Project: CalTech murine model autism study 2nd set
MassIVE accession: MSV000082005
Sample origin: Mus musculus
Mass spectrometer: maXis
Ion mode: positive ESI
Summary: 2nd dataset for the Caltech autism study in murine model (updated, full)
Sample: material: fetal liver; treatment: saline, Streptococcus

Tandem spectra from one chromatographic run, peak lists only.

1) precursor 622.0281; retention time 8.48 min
m/z=104.109, I=7
m/z=122.061, I=4
m/z=140.074, I=3
m/z=184.076, I=3
m/z=207.987, I=3
m/z=236.058, I=4
m/z=240.013, I=3
m/z=245.939, I=4
m/z=248.000, I=4
m/z=290.932, I=3
m/z=314.027, I=5
m/z=331.955, I=5
m/z=349.957, I=4
m/z=363.295, I=3
m/z=401.208, I=4
m/z=455.990, I=7
m/z=457.978, I=8
m/z=504.351, I=6
m/z=531.180, I=4
m/z=540.013, I=8
m/z=558.032, I=5
m/z=573.784, I=3
m/z=590.360, I=3
m/z=612.278, I=3
m/z=614.782, I=3
m/z=619.363, I=10
m/z=620.375, I=12
m/z=622.031, I=100

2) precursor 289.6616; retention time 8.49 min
m/z=86.093, I=28
m/z=104.106, I=35
m/z=121.102, I=44
m/z=130.017, I=25
m/z=140.066, I=24
m/z=148.109, I=24
m/z=149.138, I=20
m/z=165.024, I=38
m/z=171.016, I=25
m/z=177.963, I=22
m/z=184.076, I=100
m/z=188.922, I=21
m/z=197.929, I=24
m/z=202.962, I=26
m/z=216.980, I=22
m/z=224.027, I=21
m/z=228.939, I=20
m/z=240.099, I=46
m/z=245.271, I=21
m/z=252.960, I=25
m/z=256.003, I=31
m/z=258.021, I=21
m/z=267.143, I=29
m/z=270.963, I=24
m/z=274.091, I=21
m/z=281.159, I=29

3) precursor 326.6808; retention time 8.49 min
m/z=86.101, I=14
m/z=104.107, I=41
m/z=130.047, I=10
m/z=131.000, I=24
m/z=136.935, I=12
m/z=148.037, I=15
m/z=149.008, I=17
m/z=165.820, I=19
m/z=167.042, I=9
m/z=180.959, I=25
m/z=184.076, I=61
m/z=198.970, I=11
m/z=218.993, I=11
m/z=225.115, I=9
m/z=230.200, I=9
m/z=240.110, I=16
m/z=254.997, I=14
m/z=258.046, I=12
m/z=280.733, I=9
m/z=280.917, I=9
m/z=290.163, I=100
m/z=296.052, I=10
m/z=301.182, I=16
m/z=310.131, I=13
m/z=314.069, I=10
m/z=321.211, I=12
m/z=324.675, I=10
m/z=326.678, I=40

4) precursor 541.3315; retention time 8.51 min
m/z=86.098, I=8
m/z=93.067, I=3
m/z=104.107, I=71
m/z=105.111, I=9
m/z=146.982, I=7
m/z=162.943, I=5
m/z=180.959, I=4
m/z=184.072, I=14
m/z=198.965, I=2
m/z=210.971, I=4
m/z=231.066, I=2
m/z=240.096, I=4
m/z=339.290, I=11
m/z=340.294, I=5
m/z=342.655, I=4
m/z=399.773, I=2
m/z=441.184, I=3
m/z=445.211, I=4
m/z=456.163, I=3
m/z=475.207, I=3
m/z=485.265, I=100
m/z=486.267, I=13
m/z=504.280, I=3
m/z=504.341, I=7
m/z=505.344, I=3
m/z=512.292, I=3
m/z=539.330, I=3
m/z=541.330, I=84

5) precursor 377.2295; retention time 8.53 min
m/z=82.064, I=4
m/z=117.072, I=5
m/z=120.057, I=5
m/z=124.995, I=13
m/z=131.005, I=11
m/z=133.018, I=4
m/z=149.006, I=6
m/z=154.125, I=5
m/z=173.803, I=4
m/z=184.074, I=100
m/z=204.026, I=6
m/z=228.154, I=4
m/z=244.947, I=4
m/z=246.978, I=4
m/z=254.197, I=4
m/z=268.139, I=6
m/z=292.962, I=4
m/z=305.085, I=4
m/z=325.726, I=4
m/z=326.678, I=5
m/z=328.672, I=5
m/z=339.199, I=5
m/z=341.215, I=3
m/z=357.299, I=4
m/z=366.962, I=4
m/z=371.260, I=4
m/z=375.003, I=3
m/z=377.228, I=70

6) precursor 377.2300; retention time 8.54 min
m/z=76.022, I=4
m/z=86.097, I=13
m/z=104.106, I=5
m/z=106.076, I=4
m/z=112.020, I=4
m/z=123.116, I=4
m/z=125.002, I=6
m/z=127.148, I=4
m/z=142.029, I=4
m/z=152.139, I=3
m/z=168.092, I=5
m/z=184.074, I=83
m/z=211.128, I=4
m/z=228.920, I=4
m/z=230.122, I=4
m/z=230.135, I=5
m/z=236.167, I=4
m/z=241.108, I=3
m/z=254.176, I=6
m/z=256.199, I=4
m/z=274.111, I=4
m/z=286.148, I=3
m/z=289.206, I=4
m/z=302.021, I=5
m/z=326.675, I=3
m/z=334.175, I=4
m/z=368.717, I=3
m/z=377.230, I=100

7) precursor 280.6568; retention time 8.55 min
m/z=81.069, I=28
m/z=112.993, I=54
m/z=118.922, I=57
m/z=125.000, I=39
m/z=131.002, I=23
m/z=149.137, I=29
m/z=154.941, I=34
m/z=163.017, I=60
m/z=167.043, I=48
m/z=169.125, I=21
m/z=171.038, I=25
m/z=174.985, I=22
m/z=180.921, I=29
m/z=184.072, I=100
m/z=198.955, I=28
m/z=216.981, I=39
m/z=225.073, I=28
m/z=228.982, I=35
m/z=239.236, I=22
m/z=244.023, I=27
m/z=263.239, I=29
m/z=264.274, I=25
m/z=264.984, I=21
m/z=265.259, I=25
m/z=266.260, I=24
m/z=272.148, I=27
m/z=275.114, I=22
m/z=277.090, I=29

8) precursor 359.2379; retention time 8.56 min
m/z=97.101, I=2
m/z=123.120, I=3
m/z=130.049, I=3
m/z=162.022, I=2
m/z=163.003, I=2
m/z=181.061, I=2
m/z=184.074, I=3
m/z=187.993, I=2
m/z=198.223, I=6
m/z=199.226, I=4
m/z=206.001, I=2
m/z=213.169, I=5
m/z=228.059, I=2
m/z=239.984, I=2
m/z=256.181, I=2
m/z=256.212, I=14
m/z=257.232, I=4
m/z=259.126, I=2
m/z=259.167, I=2
m/z=262.118, I=2
m/z=290.146, I=2
m/z=303.953, I=2
m/z=311.224, I=2
m/z=342.200, I=9
m/z=342.254, I=3
m/z=343.232, I=3
m/z=357.263, I=2
m/z=359.236, I=100

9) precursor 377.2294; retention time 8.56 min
m/z=86.098, I=4
m/z=104.108, I=3
m/z=112.024, I=5
m/z=132.011, I=3
m/z=137.099, I=4
m/z=142.030, I=3
m/z=154.122, I=4
m/z=175.040, I=3
m/z=180.139, I=9
m/z=184.074, I=76
m/z=201.992, I=4
m/z=203.027, I=4
m/z=212.111, I=3
m/z=228.164, I=5
m/z=240.937, I=3
m/z=258.111, I=5
m/z=259.995, I=3
m/z=264.263, I=3
m/z=296.131, I=4
m/z=301.376, I=4
m/z=308.127, I=4
m/z=326.674, I=5
m/z=330.135, I=3
m/z=339.270, I=4
m/z=345.013, I=4
m/z=351.945, I=3
m/z=351.992, I=4
m/z=377.228, I=100

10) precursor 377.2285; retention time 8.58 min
m/z=82.065, I=8
m/z=125.000, I=12
m/z=149.058, I=7
m/z=166.062, I=8
m/z=172.138, I=9
m/z=180.138, I=7
m/z=184.075, I=97
m/z=185.083, I=9
m/z=188.101, I=7
m/z=202.051, I=10
m/z=203.009, I=6
m/z=209.966, I=6
m/z=212.126, I=13
m/z=229.162, I=7
m/z=231.109, I=7
m/z=240.140, I=8
m/z=259.114, I=7
m/z=270.212, I=6
m/z=296.026, I=9
m/z=319.150, I=8
m/z=321.239, I=8
m/z=327.182, I=7
m/z=329.082, I=7
m/z=331.652, I=10
m/z=340.673, I=6
m/z=345.653, I=6
m/z=365.153, I=10
m/z=377.232, I=100

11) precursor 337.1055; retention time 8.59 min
m/z=95.084, I=5
m/z=123.092, I=6
m/z=132.928, I=5
m/z=149.012, I=6
m/z=166.983, I=5
m/z=211.977, I=5
m/z=214.025, I=5
m/z=226.010, I=8
m/z=233.192, I=4
m/z=240.102, I=4
m/z=248.044, I=6
m/z=262.914, I=5
m/z=264.234, I=4
m/z=290.129, I=6
m/z=294.187, I=8
m/z=311.186, I=4
m/z=319.131, I=6
m/z=323.261, I=6
m/z=326.667, I=6
m/z=327.127, I=9
m/z=335.229, I=12
m/z=337.105, I=100

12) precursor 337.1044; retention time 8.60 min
m/z=83.084, I=14
m/z=143.032, I=10
m/z=146.155, I=16
m/z=160.116, I=9
m/z=164.080, I=11
m/z=165.050, I=11
m/z=167.978, I=13
m/z=170.080, I=13
m/z=178.082, I=8
m/z=184.823, I=5
m/z=200.004, I=8
m/z=240.025, I=10
m/z=240.099, I=7
m/z=244.901, I=6
m/z=291.152, I=12
m/z=294.117, I=21
m/z=294.189, I=6
m/z=303.207, I=9
m/z=305.129, I=11
m/z=314.878, I=10
m/z=318.216, I=9
m/z=319.287, I=7
m/z=335.223, I=8
m/z=337.104, I=100

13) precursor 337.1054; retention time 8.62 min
m/z=81.066, I=8
m/z=119.931, I=8
m/z=147.084, I=11
m/z=157.006, I=11
m/z=161.136, I=5
m/z=171.122, I=9
m/z=183.071, I=6
m/z=192.985, I=3
m/z=203.023, I=3
m/z=211.918, I=8
m/z=212.929, I=6
m/z=229.147, I=7
m/z=245.007, I=7
m/z=257.231, I=6
m/z=289.132, I=10
m/z=290.218, I=5
m/z=303.094, I=6
m/z=317.202, I=6
m/z=322.132, I=5
m/z=335.129, I=7
m/z=335.214, I=3
m/z=335.238, I=5
m/z=335.303, I=3
m/z=337.105, I=100

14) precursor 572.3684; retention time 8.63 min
m/z=86.097, I=7
m/z=104.105, I=10
m/z=125.000, I=11
m/z=166.066, I=4
m/z=184.047, I=7
m/z=184.073, I=70
m/z=185.083, I=6
m/z=186.110, I=4
m/z=187.018, I=4
m/z=258.112, I=5
m/z=259.106, I=6
m/z=265.251, I=5
m/z=289.844, I=5
m/z=306.171, I=4
m/z=386.282, I=4
m/z=389.301, I=7
m/z=475.115, I=4
m/z=480.802, I=5
m/z=494.954, I=4
m/z=517.505, I=4
m/z=526.517, I=7
m/z=526.990, I=4
m/z=527.514, I=4
m/z=554.366, I=10
m/z=564.166, I=4
m/z=570.321, I=4
m/z=570.380, I=5
m/z=572.375, I=100

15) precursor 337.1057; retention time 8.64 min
m/z=79.052, I=6
m/z=86.096, I=7
m/z=118.924, I=10
m/z=179.051, I=9
m/z=181.086, I=11
m/z=200.098, I=8
m/z=202.956, I=7
m/z=207.978, I=6
m/z=213.978, I=10
m/z=218.830, I=5
m/z=237.115, I=8
m/z=248.006, I=8
m/z=260.918, I=7
m/z=263.000, I=8
m/z=272.038, I=10
m/z=282.896, I=6
m/z=293.047, I=8
m/z=294.188, I=5
m/z=300.073, I=9
m/z=304.954, I=7
m/z=309.920, I=12
m/z=316.109, I=9
m/z=321.090, I=5
m/z=321.155, I=6
m/z=322.267, I=7
m/z=337.104, I=100

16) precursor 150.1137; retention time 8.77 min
m/z=110.975, I=9
m/z=121.037, I=9
m/z=132.108, I=10
m/z=150.114, I=100

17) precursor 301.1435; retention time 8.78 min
m/z=86.063, I=7
m/z=114.054, I=12
m/z=115.051, I=4
m/z=152.032, I=7
m/z=175.042, I=10
m/z=192.959, I=5
m/z=198.228, I=6
m/z=206.927, I=4
m/z=226.249, I=6
m/z=229.073, I=4
m/z=231.108, I=5
m/z=232.064, I=4
m/z=244.261, I=5
m/z=247.197, I=4
m/z=254.212, I=5
m/z=254.254, I=14
m/z=258.277, I=14
m/z=265.253, I=5
m/z=281.136, I=7
m/z=282.248, I=17
m/z=283.230, I=6
m/z=286.866, I=6
m/z=289.022, I=3
m/z=297.068, I=3
m/z=299.156, I=6
m/z=301.141, I=100

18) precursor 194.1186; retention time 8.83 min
m/z=131.005, I=7
m/z=135.040, I=15
m/z=147.031, I=6
m/z=149.019, I=8
m/z=150.987, I=6
m/z=182.091, I=8
m/z=184.985, I=9
m/z=194.120, I=100

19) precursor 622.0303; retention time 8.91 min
m/z=176.995, I=4
m/z=184.076, I=19
m/z=195.003, I=4
m/z=210.922, I=4
m/z=247.926, I=4
m/z=262.933, I=4
m/z=265.009, I=4
m/z=267.939, I=5
m/z=271.951, I=3
m/z=283.016, I=7
m/z=327.959, I=3
m/z=331.956, I=3
m/z=334.929, I=5
m/z=341.303, I=9
m/z=342.325, I=3
m/z=351.959, I=4
m/z=415.984, I=4
m/z=443.257, I=9
m/z=455.984, I=5
m/z=461.258, I=4
m/z=475.992, I=4
m/z=478.342, I=3
m/z=511.594, I=4
m/z=530.771, I=3
m/z=540.004, I=12
m/z=558.007, I=4
m/z=620.315, I=4
m/z=622.030, I=100

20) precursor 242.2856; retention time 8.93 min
m/z=85.101, I=3
m/z=95.071, I=6
m/z=112.026, I=8
m/z=168.933, I=4
m/z=213.084, I=4
m/z=221.052, I=5
m/z=223.098, I=7
m/z=223.153, I=5
m/z=242.287, I=100

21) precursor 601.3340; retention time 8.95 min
m/z=155.011, I=9
m/z=173.020, I=3
m/z=184.075, I=2
m/z=261.039, I=3
m/z=267.272, I=3
m/z=317.068, I=3
m/z=335.067, I=2
m/z=341.306, I=100
m/z=342.309, I=23
m/z=343.311, I=2
m/z=421.269, I=3
m/z=429.320, I=3
m/z=565.310, I=3
m/z=583.323, I=25
m/z=584.329, I=8
m/z=585.323, I=2
m/z=598.381, I=4

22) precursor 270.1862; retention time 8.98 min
m/z=81.070, I=7
m/z=135.002, I=7
m/z=136.934, I=9
m/z=137.054, I=8
m/z=144.080, I=16
m/z=184.985, I=12
m/z=199.063, I=9
m/z=210.970, I=4
m/z=212.143, I=7
m/z=214.161, I=86
m/z=215.165, I=14
m/z=216.181, I=9
m/z=228.975, I=4
m/z=241.779, I=9
m/z=246.984, I=6
m/z=247.105, I=10
m/z=251.079, I=6
m/z=270.188, I=100

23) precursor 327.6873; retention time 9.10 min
m/z=85.104, I=10
m/z=99.117, I=10
m/z=130.998, I=10
m/z=136.895, I=12
m/z=139.032, I=11
m/z=140.032, I=11
m/z=151.007, I=9
m/z=163.018, I=17
m/z=167.046, I=14
m/z=168.823, I=9
m/z=174.029, I=13
m/z=184.070, I=44
m/z=184.108, I=13
m/z=190.964, I=10
m/z=210.971, I=28
m/z=214.041, I=10
m/z=239.044, I=12
m/z=240.097, I=12
m/z=257.996, I=11
m/z=268.087, I=11
m/z=282.163, I=21
m/z=291.168, I=51
m/z=299.678, I=57
m/z=310.202, I=10
m/z=310.317, I=20
m/z=314.167, I=15
m/z=324.033, I=17
m/z=327.684, I=100

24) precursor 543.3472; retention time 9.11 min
m/z=86.095, I=7
m/z=104.106, I=52
m/z=105.102, I=4
m/z=133.084, I=6
m/z=146.981, I=13
m/z=180.960, I=6
m/z=184.076, I=5
m/z=216.981, I=11
m/z=234.924, I=4
m/z=240.103, I=4
m/z=262.920, I=4
m/z=341.306, I=15
m/z=342.312, I=5
m/z=391.686, I=4
m/z=443.252, I=4
m/z=465.237, I=3
m/z=477.227, I=5
m/z=487.192, I=4
m/z=487.228, I=6
m/z=487.281, I=100
m/z=488.283, I=20
m/z=506.297, I=4
m/z=506.350, I=6
m/z=513.810, I=4
m/z=514.320, I=3
m/z=526.797, I=4
m/z=528.815, I=4
m/z=543.348, I=88

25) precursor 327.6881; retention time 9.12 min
m/z=77.007, I=22
m/z=118.965, I=15
m/z=125.000, I=36
m/z=128.837, I=16
m/z=131.000, I=40
m/z=136.935, I=14
m/z=149.010, I=39
m/z=162.947, I=21
m/z=173.959, I=26
m/z=184.042, I=17
m/z=184.071, I=18
m/z=185.074, I=17
m/z=217.995, I=19
m/z=221.088, I=14
m/z=240.092, I=14
m/z=246.990, I=27
m/z=259.047, I=14
m/z=259.968, I=17
m/z=268.221, I=18
m/z=275.250, I=16
m/z=284.713, I=19
m/z=291.171, I=30
m/z=299.674, I=84
m/z=300.136, I=14
m/z=300.178, I=15
m/z=302.180, I=18
m/z=310.316, I=33
m/z=327.691, I=100

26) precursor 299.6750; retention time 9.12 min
m/z=112.987, I=53
m/z=131.089, I=48
m/z=151.919, I=27
m/z=158.028, I=30
m/z=159.113, I=39
m/z=172.952, I=50
m/z=173.131, I=41
m/z=180.962, I=31
m/z=181.026, I=31
m/z=184.074, I=67
m/z=190.963, I=28
m/z=199.151, I=38
m/z=223.157, I=45
m/z=228.979, I=100
m/z=242.282, I=30
m/z=248.088, I=39
m/z=254.992, I=41
m/z=255.212, I=33
m/z=257.131, I=48
m/z=258.279, I=33
m/z=272.964, I=30
m/z=280.237, I=36
m/z=280.885, I=34
m/z=282.167, I=42
m/z=290.302, I=27
m/z=290.878, I=78
m/z=291.166, I=84
m/z=296.068, I=39

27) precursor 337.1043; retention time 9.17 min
m/z=80.950, I=13
m/z=131.091, I=8
m/z=136.933, I=10
m/z=139.028, I=8
m/z=144.004, I=8
m/z=151.005, I=8
m/z=166.062, I=9
m/z=169.055, I=10
m/z=182.008, I=9
m/z=182.035, I=5
m/z=223.059, I=5
m/z=245.224, I=12
m/z=246.905, I=9
m/z=276.231, I=7
m/z=292.031, I=7
m/z=292.263, I=6
m/z=292.886, I=8
m/z=302.139, I=6
m/z=335.262, I=10
m/z=335.303, I=5
m/z=337.106, I=100

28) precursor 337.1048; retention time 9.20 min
m/z=95.949, I=4
m/z=125.027, I=5
m/z=134.963, I=8
m/z=139.978, I=7
m/z=147.113, I=9
m/z=149.008, I=8
m/z=157.016, I=4
m/z=169.007, I=7
m/z=179.043, I=5
m/z=184.073, I=7
m/z=219.038, I=6
m/z=247.241, I=6
m/z=279.263, I=5
m/z=283.175, I=6
m/z=289.120, I=9
m/z=293.249, I=4
m/z=294.060, I=12
m/z=301.035, I=4
m/z=307.147, I=5
m/z=331.229, I=5
m/z=335.134, I=5
m/z=335.256, I=10
m/z=335.309, I=6
m/z=337.106, I=100

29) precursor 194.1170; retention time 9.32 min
m/z=120.960, I=9
m/z=148.010, I=11
m/z=149.012, I=8
m/z=149.075, I=8
m/z=168.973, I=7
m/z=170.946, I=6
m/z=181.119, I=5
m/z=191.059, I=6
m/z=191.085, I=12
m/z=194.120, I=100

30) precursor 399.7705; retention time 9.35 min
m/z=116.014, I=12
m/z=118.922, I=14
m/z=119.083, I=16
m/z=129.090, I=14
m/z=184.071, I=32
m/z=185.076, I=13
m/z=228.912, I=11
m/z=258.040, I=12
m/z=264.273, I=11
m/z=273.154, I=16
m/z=274.137, I=11
m/z=278.994, I=16
m/z=295.200, I=18
m/z=299.273, I=13
m/z=313.196, I=14
m/z=313.742, I=13
m/z=321.221, I=11
m/z=325.175, I=16
m/z=329.206, I=21
m/z=331.216, I=39
m/z=333.242, I=14
m/z=338.997, I=17
m/z=339.224, I=100
m/z=356.961, I=13
m/z=383.161, I=15
m/z=383.728, I=12
m/z=398.243, I=13
m/z=399.768, I=55
